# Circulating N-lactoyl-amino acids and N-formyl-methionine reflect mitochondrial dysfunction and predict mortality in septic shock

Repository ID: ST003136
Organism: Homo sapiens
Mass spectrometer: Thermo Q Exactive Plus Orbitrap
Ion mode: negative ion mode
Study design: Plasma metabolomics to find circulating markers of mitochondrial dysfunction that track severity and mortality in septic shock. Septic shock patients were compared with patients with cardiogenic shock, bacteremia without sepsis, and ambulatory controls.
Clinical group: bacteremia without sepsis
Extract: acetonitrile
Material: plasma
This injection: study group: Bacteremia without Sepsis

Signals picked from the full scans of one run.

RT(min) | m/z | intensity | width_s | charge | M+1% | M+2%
9.99 | 155.002 | 1.4e6 | 37 | - | - | -
10.08 | 141.017 | 2.7e6 | 28 | - | - | -
10.21 | 172.958 | 3.9e6 | 142 | - | - | -
10.29 | 141.017 | 2.7e6 | 17 | - | - | -
10.29 | 155.002 | 1.4e6 | 9 | - | - | -
10.40 | 155.002 | 1.4e6 | 10 | - | - | -
10.66 | 155.002 | 1.4e6 | 38 | - | - | -
10.68 | 141.017 | 2.7e6 | 61 | - | - | -
11.23 | 172.958 | 4.2e6 | 55 | - | - | -
11.25 | 155.002 | 1.4e6 | 31 | - | - | -
11.36 | 89.025 | 1.3e6 | 18 | - | - | -
11.55 | 172.958 | 4.0e6 | 14 | - | - | -
11.66 | 96.970 | 1.8e6 | 72 | - | - | -
11.70 | 141.017 | 2.4e6 | 51 | - | - | -
11.88 | 96.970 | 1.6e6 | 117 | - | - | -
11.88 | 89.025 | 1.3e6 | 14 | - | - | -
11.88 | 116.929 | 1.2e6 | 185 | - | - | -
11.92 | 172.958 | 3.9e6 | 18 | - | - | -
12.09 | 89.025 | 1.4e6 | 10 | - | - | -
12.16 | 89.025 | 1.3e6 | 18 | - | - | -
12.31 | 172.958 | 4.0e6 | 27 | - | - | -
12.42 | 155.002 | 1.3e6 | 50 | - | - | -
12.44 | 172.958 | 3.9e6 | 5 | - | - | -
12.53 | 89.025 | 1.3e6 | 21 | - | - | -
12.97 | 89.025 | 1.3e6 | 36 | - | - | -
12.99 | 155.002 | 1.4e6 | 38 | - | - | -
13.30 | 172.958 | 5.2e6 | 58 | 1 | 0 | -
13.45 | 155.002 | 1.6e6 | 25 | - | - | -
13.63 | 89.025 | 1.2e6 | 25 | - | - | -
13.91 | 141.017 | 1.8e6 | 28 | - | - | -
13.95 | 155.002 | 1.7e6 | 28 | - | - | -
14.24 | 255.233 | 1.6e6 | 5 | 1 | 17 | -
14.26 | 283.264 | 1.2e6 | 6 | 1 | 18 | -
14.41 | 166.984 | 1.2e6 | 79 | 1 | 3 | -
14.43 | 141.017 | 2.5e6 | 33 | - | - | -
14.43 | 116.929 | 1.9e6 | 65 | - | - | -
14.43 | 232.979 | 1.2e6 | 133 | - | - | -
14.60 | 94.981 | 2.0e6 | 19 | - | - | -
14.65 | 116.929 | 1.8e6 | 44 | - | - | -
14.84 | 172.958 | 9.7e6 | 103 | - | - | -
14.84 | 154.947 | 1.3e6 | 86 | - | - | -
15.39 | 172.958 | 2.8e6 | 9 | - | - | -
15.41 | 94.981 | 4.0e6 | 7 | - | - | -
15.41 | 116.929 | 1.6e6 | 9 | - | - | -
